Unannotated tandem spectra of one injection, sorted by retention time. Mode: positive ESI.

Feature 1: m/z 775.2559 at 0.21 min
435.1258 / 999
362.0970 / 748
204.0870 / 320
138.0550 / 261
366.1336 / 153
629.2010 / 131
365.1057 / 131
186.0757 / 120
629.6964 / 115
264.0721 / 111

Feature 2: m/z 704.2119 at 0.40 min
365.1054 / 999
362.0968 / 304
163.0600 / 159
325.1136 / 65
366.1089 / 59
353.0912 / 54
145.0494 / 48
363.1000 / 31
272.0647 / 27
281.0701 / 21

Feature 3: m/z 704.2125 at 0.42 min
365.1052 / 999
362.0965 / 350
163.0595 / 166
366.1096 / 71
325.1139 / 58
353.0909 / 56
145.0498 / 46
363.1002 / 29
272.0650 / 26
281.0706 / 23

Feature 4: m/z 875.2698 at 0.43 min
362.0968 / 999
533.1562 / 104
363.0998 / 66
533.6531 / 48
353.0908 / 36
364.0962 / 26
534.1525 / 18
272.0659 / 16

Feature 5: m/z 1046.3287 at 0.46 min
362.0968 / 999
533.1541 / 398
533.6558 / 193
365.1048 / 123
363.0993 / 74
343.1237 / 59
534.1617 / 46
325.1140 / 42
364.0932 / 26
163.0602 / 23

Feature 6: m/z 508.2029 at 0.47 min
120.0805 / 999
166.0857 / 726
167.0893 / 163
149.0580 / 97
365.1061 / 84
131.0493 / 78
121.0853 / 52
103.0582 / 46
85.0306 / 27
138.0722 / 26

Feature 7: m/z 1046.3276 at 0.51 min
362.0972 / 999
533.1563 / 384
533.6573 / 152
365.1057 / 136
363.0999 / 91
325.1123 / 64
534.1572 / 61
163.0608 / 49
343.1262 / 47
364.0926 / 24

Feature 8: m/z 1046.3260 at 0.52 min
362.0973 / 999
533.1542 / 422
533.6582 / 163
365.1057 / 109
325.1129 / 78
363.0963 / 63
163.0591 / 58
343.1246 / 52
534.1564 / 47
364.1015 / 28

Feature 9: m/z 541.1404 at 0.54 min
277.0018 / 999
379.0341 / 641
397.0401 / 630
337.0245 / 415
271.0483 / 243
278.0024 / 229
295.0106 / 205
127.0382 / 195
145.0470 / 191
198.9714 / 171

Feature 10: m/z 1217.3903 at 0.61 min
533.1557 / 999
362.0967 / 969
533.6609 / 304
365.1049 / 202
704.2180 / 152
343.1208 / 105
704.7163 / 104
534.1693 / 97
360.1486 / 86
325.1126 / 72

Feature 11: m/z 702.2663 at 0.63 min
362.0968 / 999
163.0605 / 353
353.0909 / 164
365.1052 / 135
325.1142 / 132
145.0491 / 109
272.0663 / 97
281.0696 / 75
363.0990 / 70
343.1234 / 41

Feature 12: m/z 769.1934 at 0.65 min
483.1042 / 999
321.0479 / 748
427.0733 / 391
279.0385 / 382
603.1471 / 336
261.0264 / 268
622.0256 / 145
428.0818 / 136
148.0600 / 119
365.1092 / 97

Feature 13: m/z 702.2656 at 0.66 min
362.0973 / 999
163.0601 / 243
353.0918 / 144
325.1123 / 127
365.1061 / 107
145.0500 / 96
272.0668 / 62
281.0743 / 61
363.1001 / 57
263.0643 / 36

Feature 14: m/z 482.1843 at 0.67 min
140.0684 / 999
261.0294 / 129
191.0374 / 104
362.0972 / 98
279.0344 / 93
263.0605 / 79
365.1012 / 64
271.0115 / 63
320.0467 / 62
140.1402 / 61

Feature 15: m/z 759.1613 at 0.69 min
483.1006 / 999
435.0586 / 599
321.0499 / 583
603.1439 / 469
417.0434 / 434
279.0415 / 378
437.0493 / 215
484.1003 / 199
605.1508 / 173
261.0268 / 142

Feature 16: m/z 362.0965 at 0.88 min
105.0344 / 999
200.0456 / 974
182.0406 / 812
321.0491 / 649
201.0048 / 642
279.0414 / 613
219.0218 / 544
191.0427 / 501
347.0981 / 494
177.0071 / 487

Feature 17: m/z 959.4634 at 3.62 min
286.1764 / 999
183.1500 / 250
211.1429 / 187
287.1792 / 150
858.4077 / 89
189.1227 / 57
184.1543 / 45
385.2416 / 45
302.1696 / 40
288.1912 / 38

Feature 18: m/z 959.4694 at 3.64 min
286.1751 / 999
287.1782 / 231
211.1423 / 200
183.1489 / 195
189.1272 / 111
859.3990 / 102
858.4050 / 65
911.9495 / 65
385.2502 / 59
734.8290 / 54

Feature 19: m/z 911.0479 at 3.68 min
286.1771 / 999
183.1478 / 260
211.1427 / 241
233.1678 / 219
287.1816 / 156
261.1601 / 129
120.0817 / 108
332.1940 / 84
385.2469 / 74
189.1234 / 71

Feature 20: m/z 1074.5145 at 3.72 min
286.1759 / 999
211.1455 / 395
183.1496 / 291
287.1806 / 265
385.2457 / 165
184.1527 / 109
979.4792 / 105
940.0930 / 98
940.4048 / 98
979.8178 / 98

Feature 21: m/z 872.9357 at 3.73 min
286.1772 / 999
183.1503 / 404
157.1364 / 364
211.1430 / 344
287.1795 / 195
189.1226 / 127
521.8074 / 121
428.2196 / 116
244.0901 / 103
212.1488 / 100

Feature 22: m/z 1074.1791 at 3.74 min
286.1752 / 999
183.1477 / 338
211.1453 / 267
287.1780 / 201
212.1485 / 119
840.3415 / 92
979.4357 / 85
385.2468 / 79
979.8055 / 74
138.0593 / 68

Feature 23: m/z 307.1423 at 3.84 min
209.0686 / 999
156.0762 / 457
191.0588 / 202
156.0133 / 159
108.0424 / 153
218.0205 / 134
245.1002 / 127
173.0532 / 99
141.0521 / 80
171.0028 / 59

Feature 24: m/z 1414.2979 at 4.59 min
310.2140 / 999
183.1497 / 722
1414.2927 / 601
211.1440 / 589
453.2468 / 526
213.1594 / 443
552.3132 / 400
423.2980 / 383
226.1194 / 318
185.1653 / 282

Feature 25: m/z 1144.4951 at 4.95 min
226.1192 / 999
183.1481 / 534
211.1433 / 438
436.2531 / 391
323.1722 / 295
453.2430 / 228
470.2438 / 204
245.1253 / 202
367.2376 / 186
198.1225 / 185

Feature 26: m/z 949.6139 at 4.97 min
226.1188 / 999
183.1492 / 567
211.1447 / 496
323.1706 / 241
198.1228 / 232
354.1764 / 205
436.2558 / 202
120.0799 / 172
115.0868 / 166
624.3693 / 162

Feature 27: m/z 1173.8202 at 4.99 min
226.1190 / 999
183.1475 / 685
211.1461 / 615
136.0769 / 530
436.2586 / 454
268.1638 / 396
120.0798 / 391
129.1016 / 367
624.3682 / 317
198.1259 / 302

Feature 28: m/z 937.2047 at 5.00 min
226.1176 / 999
211.1445 / 442
183.1507 / 318
198.1233 / 233
354.1765 / 200
323.1722 / 198
233.1283 / 195
197.1284 / 187
453.2459 / 168
227.1209 / 159

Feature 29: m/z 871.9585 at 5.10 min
226.1163 / 999
211.1447 / 492
183.1486 / 452
198.1239 / 268
453.2411 / 235
282.1807 / 206
115.0860 / 198
624.3675 / 193
233.1290 / 191
227.1160 / 185

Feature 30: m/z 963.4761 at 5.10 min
226.1188 / 999
183.1500 / 768
211.1437 / 466
323.1714 / 351
473.2357 / 246
354.1723 / 242
598.3113 / 238
436.2525 / 221
324.2250 / 203
245.1264 / 200

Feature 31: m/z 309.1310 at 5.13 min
309.1305 / 999
237.0992 / 219
179.0217 / 106
101.0776 / 73
279.1173 / 71
112.9907 / 71
184.0742 / 71
210.9238 / 71
200.1490 / 67
183.0685 / 66

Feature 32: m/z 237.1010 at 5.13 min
237.1002 / 999
219.0921 / 247
201.0786 / 148
183.0710 / 83
146.9908 / 27
220.0897 / 26
159.0303 / 23
205.0113 / 18
217.0835 / 18
124.9898 / 17

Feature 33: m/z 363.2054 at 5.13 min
237.1008 / 999
219.0906 / 244
255.1118 / 113
238.1066 / 67
201.0793 / 66
183.0679 / 55
363.2006 / 27
256.1178 / 24
239.1021 / 22
260.1153 / 17

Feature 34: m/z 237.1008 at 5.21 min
237.1002 / 999
219.0886 / 246
183.0677 / 161
201.0774 / 123
167.0260 / 42
184.0695 / 38
178.1205 / 38
117.0715 / 37
123.0778 / 34
148.0778 / 31

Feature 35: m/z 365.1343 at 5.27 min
237.1018 / 999
201.0799 / 219
238.0979 / 107
183.0716 / 106
203.0179 / 97
219.0906 / 94
154.9978 / 70
194.9173 / 66
140.0735 / 65
238.1205 / 64

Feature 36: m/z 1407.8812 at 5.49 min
1407.8955 / 999
129.1020 / 645
86.0975 / 441
299.1788 / 346
1406.0297 / 344
226.1195 / 328
1406.2794 / 328
84.0813 / 306
102.0540 / 284
130.1073 / 280

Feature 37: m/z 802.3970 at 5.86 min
337.2736 / 999
220.0365 / 256
338.2776 / 186
268.0573 / 93
556.3011 / 91
152.0695 / 70
250.0461 / 65
557.3086 / 50
221.0404 / 40
467.1308 / 38

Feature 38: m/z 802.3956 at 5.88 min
337.2743 / 999
220.0341 / 352
338.2738 / 230
556.3045 / 72
142.0272 / 65
250.0459 / 59
466.1237 / 54
350.1421 / 46
188.0920 / 44
784.3992 / 44

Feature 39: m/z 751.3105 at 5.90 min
437.1924 / 999
438.1970 / 476
439.1982 / 102
437.2664 / 96
126.0589 / 76
571.6423 / 67
713.1072 / 66
585.6268 / 63
621.0208 / 63
519.3885 / 61

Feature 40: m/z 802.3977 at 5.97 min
337.2732 / 999
556.3012 / 920
557.3082 / 257
538.2935 / 248
338.2788 / 227
152.0710 / 186
220.0368 / 165
586.3160 / 143
140.0692 / 100
294.0713 / 87

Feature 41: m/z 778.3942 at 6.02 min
313.2726 / 999
220.0367 / 326
314.2788 / 242
250.0429 / 128
547.2459 / 102
286.0707 / 100
532.2970 / 98
457.0763 / 87
211.1500 / 86
115.9577 / 79

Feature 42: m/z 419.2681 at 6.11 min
265.1328 / 999
247.1211 / 588
229.1101 / 197
283.1427 / 127
211.1003 / 104
266.1353 / 100
248.1241 / 65
284.1465 / 29
419.2688 / 28
401.2562 / 23

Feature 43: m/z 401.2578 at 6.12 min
265.1324 / 999
247.1216 / 577
229.1108 / 162
266.1363 / 133
211.1010 / 104
283.1427 / 62
249.1553 / 41
288.1473 / 26
385.2824 / 21
267.1411 / 19

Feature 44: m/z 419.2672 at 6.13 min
265.1327 / 999
247.1223 / 571
229.1102 / 192
211.1013 / 181
283.1425 / 161
266.1349 / 153
248.1241 / 83
419.2676 / 42
267.1365 / 29
284.1458 / 22

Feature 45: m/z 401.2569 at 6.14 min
265.1320 / 999
247.1220 / 592
283.1422 / 160
211.0982 / 139
229.1089 / 136
249.1546 / 104
266.1332 / 73
248.1236 / 59
230.1092 / 25
112.9957 / 23

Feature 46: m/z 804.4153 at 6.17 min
339.2907 / 999
220.0368 / 226
340.2935 / 172
268.0611 / 113
558.3178 / 83
152.0700 / 81
286.0688 / 65
188.0887 / 60
221.0378 / 53
184.0680 / 52

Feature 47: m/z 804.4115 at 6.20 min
339.2882 / 999
340.2928 / 222
220.0388 / 215
250.0493 / 98
221.0440 / 76
558.3154 / 59
341.2979 / 56
534.6148 / 55
804.4019 / 48
109.1040 / 41

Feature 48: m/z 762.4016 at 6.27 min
516.3082 / 999
517.3113 / 397
220.0370 / 192
276.0667 / 186
518.3251 / 185
184.0732 / 165
188.0995 / 163
122.0598 / 156
546.3267 / 121
438.2999 / 101

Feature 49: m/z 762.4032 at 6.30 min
516.3047 / 999
517.3120 / 227
184.0759 / 192
122.0591 / 187
546.3298 / 155
170.0803 / 145
220.0405 / 139
276.0603 / 133
188.0875 / 111
547.3283 / 104

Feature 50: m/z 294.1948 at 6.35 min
167.0234 / 999
275.1515 / 659
149.0122 / 582
223.0515 / 529
257.1426 / 453
131.0006 / 276
276.1611 / 200
112.0295 / 187
265.1356 / 179
219.1763 / 108

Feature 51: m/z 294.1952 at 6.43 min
275.1526 / 999
167.0221 / 614
131.0014 / 386
257.1457 / 340
149.0129 / 305
223.0476 / 142
276.1548 / 132
257.2121 / 99
273.1375 / 85
239.1316 / 81

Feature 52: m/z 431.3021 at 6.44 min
223.0482 / 999
275.1542 / 897
349.1900 / 740
331.1791 / 605
167.0222 / 489
131.0014 / 469
203.1116 / 456
149.0120 / 368
293.1648 / 352
294.1946 / 271

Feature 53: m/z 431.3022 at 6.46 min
275.1535 / 999
223.0489 / 912
167.0230 / 627
349.1882 / 537
203.1108 / 536
331.1784 / 483
149.0125 / 453
131.0002 / 335
257.1417 / 272
294.1900 / 258

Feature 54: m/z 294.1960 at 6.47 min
275.1560 / 999
131.0018 / 647
149.0116 / 576
167.0232 / 538
257.1425 / 372
239.1337 / 345
223.0484 / 329
185.0309 / 259
276.1573 / 221
134.9946 / 109

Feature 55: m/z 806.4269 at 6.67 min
341.3056 / 999
560.3351 / 880
561.3377 / 208
542.3289 / 204
342.3062 / 190
590.3431 / 167
152.0722 / 154
608.3518 / 137
122.0604 / 135
220.0428 / 112

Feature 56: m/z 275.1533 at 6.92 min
275.1534 / 999
257.1417 / 334
239.1311 / 242
258.1414 / 40
240.1371 / 34
241.1619 / 26
84.9616 / 20
256.2757 / 18
240.1713 / 18
134.0985 / 17

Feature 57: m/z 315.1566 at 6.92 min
275.1529 / 999
293.1643 / 400
257.1427 / 166
239.1324 / 165
276.1608 / 124
291.1224 / 105
309.1350 / 103
149.0604 / 92
255.1035 / 91
271.0988 / 72

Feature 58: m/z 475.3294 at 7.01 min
275.1533 / 999
293.1634 / 473
257.1413 / 245
276.1571 / 193
239.1306 / 135
294.1647 / 69
311.1741 / 33
457.3245 / 29
251.0497 / 27
309.1362 / 24

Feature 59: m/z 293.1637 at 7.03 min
275.1525 / 999
293.1645 / 351
257.1409 / 313
239.1320 / 176
276.1549 / 118
258.1417 / 40
240.1434 / 37
275.2065 / 32
237.1367 / 23
208.1171 / 22

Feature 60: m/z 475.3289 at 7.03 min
275.1528 / 999
293.1609 / 480
257.1425 / 241
239.1326 / 142
276.1560 / 112
311.1769 / 37
294.1735 / 36
457.3243 / 30
277.1564 / 28
258.1450 / 26

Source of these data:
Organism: Homo sapiens
Instrument: maXis
Study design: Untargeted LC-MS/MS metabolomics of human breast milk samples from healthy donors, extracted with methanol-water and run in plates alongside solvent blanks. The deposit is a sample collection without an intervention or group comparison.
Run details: clinical group: healthy; material: breast milk; method: positive ESI, C18 RP-UPLC, maXis Impact, 10 uL injection; extract: methanol-water (4:1)
